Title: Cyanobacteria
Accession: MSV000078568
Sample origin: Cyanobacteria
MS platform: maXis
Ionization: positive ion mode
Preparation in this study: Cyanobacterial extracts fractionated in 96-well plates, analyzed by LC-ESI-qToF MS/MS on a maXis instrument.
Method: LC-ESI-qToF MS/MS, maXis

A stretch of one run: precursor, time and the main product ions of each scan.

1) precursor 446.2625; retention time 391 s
mass, height
109.0826, 999
348.1098, 967
394.0657, 919
297.9062, 888
383.1301, 872
421.0770, 872
175.1092, 825
326.1982, 825
301.0984, 793
147.0846, 777
431.0822, 745
383.2119, 729
444.0831, 729
193.0460, 714
197.0616, 714
344.0417, 714
133.0718, 698
199.9660, 698

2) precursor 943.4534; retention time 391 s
mass, height
581.1288, 999
495.0965, 804
381.0671, 766
567.1122, 708
481.0913, 670
399.0648, 637
657.1178, 624
839.1656, 612
667.1398, 516
558.0870, 496
409.0874, 483
468.0883, 479
754.1545, 475
309.0581, 441
367.0557, 441
753.1627, 441
557.0983, 429
281.0376, 408

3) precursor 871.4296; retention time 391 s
mass, height
446.1425, 999
448.1382, 833
447.1432, 577
595.1273, 356
395.0785, 318
481.0950, 263
509.1106, 263
409.0856, 259
596.1357, 259
381.0628, 256
485.0749, 256
571.1127, 252
399.0743, 246
581.1261, 246
295.0423, 239
385.0616, 235
309.0559, 211
681.1507, 211

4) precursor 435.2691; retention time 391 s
mass, height
433.1563, 999
389.1594, 597
295.1035, 569
375.0525, 523
427.1376, 513
357.1070, 476
203.1015, 457
152.0954, 448
418.1778, 448
253.1411, 429
335.1498, 429
117.0388, 420
338.9233, 420
396.0838, 420
385.1541, 411
397.0774, 411
365.1877, 401
151.9261, 392

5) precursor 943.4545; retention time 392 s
mass, height
753.1583, 999
385.0529, 689
581.1259, 642
471.0742, 611
668.1462, 515
839.1875, 509
367.0470, 500
495.1065, 431
467.0881, 400
399.0740, 394
743.1351, 394
409.0934, 369
485.0891, 360
553.0975, 360
667.1379, 354
840.1746, 351
195.0176, 335
657.1146, 323

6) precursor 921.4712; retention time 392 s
mass, height
155.0359, 999
345.0789, 577
359.0860, 440
173.0372, 436
259.0544, 404
287.0787, 389
531.1207, 389
517.1047, 382
301.0930, 324
432.0821, 317
273.0695, 299
559.1351, 285
241.0504, 281
540.9681, 281
617.1445, 281
749.1861, 281
491.1360, 270
599.1422, 267

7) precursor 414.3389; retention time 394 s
mass, height
271.1537, 999
397.2946, 566
272.1577, 215
121.0636, 170
159.1130, 132
133.0852, 118
398.2938, 118
183.1037, 116
273.1637, 116
371.1631, 101
165.0914, 87
119.0873, 85
315.1855, 82
406.8155, 82
191.1316, 78
196.1187, 76
346.2831, 76
406.2698, 76

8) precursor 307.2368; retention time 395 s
mass, height
305.1610, 999
305.2002, 624
227.0421, 539
165.0796, 460
244.2410, 453
261.0764, 421
291.2333, 421
281.1160, 414
97.9920, 406
160.0961, 406
257.2130, 406
115.0802, 398
184.1210, 398
151.0887, 390
237.1586, 390
216.1122, 382
107.0944, 359
292.1767, 359

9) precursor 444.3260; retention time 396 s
mass, height
315.1776, 999
375.2418, 666
287.1605, 659
133.0850, 550
441.3245, 480
287.2167, 455
317.1796, 455
441.2576, 455
177.1088, 448
423.3300, 429
288.1494, 423
223.1219, 384
290.6817, 384
242.9271, 378
157.0213, 365
274.2218, 346
381.3070, 339
217.1636, 333

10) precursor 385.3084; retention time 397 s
mass, height
383.2659, 999
309.2780, 788
308.2570, 755
239.1516, 644
265.0657, 599
370.2320, 577
123.0814, 566
243.1070, 566
227.1050, 555
295.2357, 555
294.2893, 544
315.1149, 533
135.0839, 522
343.1788, 522
195.1723, 511
302.1625, 511
267.1108, 500
167.0901, 489

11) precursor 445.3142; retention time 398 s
mass, height
443.3506, 999
173.0384, 811
303.1859, 791
365.1654, 791
443.2330, 780
427.3233, 749
443.3390, 749
376.2632, 697
443.3137, 687
276.9010, 676
437.1434, 666
293.0890, 655
314.1761, 655
177.1274, 624
213.2285, 593
357.2261, 593
369.2335, 583
375.2416, 583

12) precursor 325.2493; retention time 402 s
mass, height
323.2154, 999
293.2155, 795
286.3063, 537
323.2523, 469
151.1499, 455
285.2802, 435
157.1038, 401
165.1282, 401
136.0619, 394
253.1314, 380
275.2064, 374
298.2424, 367
273.1521, 360
142.1642, 353
225.1152, 353
304.6740, 340
266.1850, 333
303.2361, 333
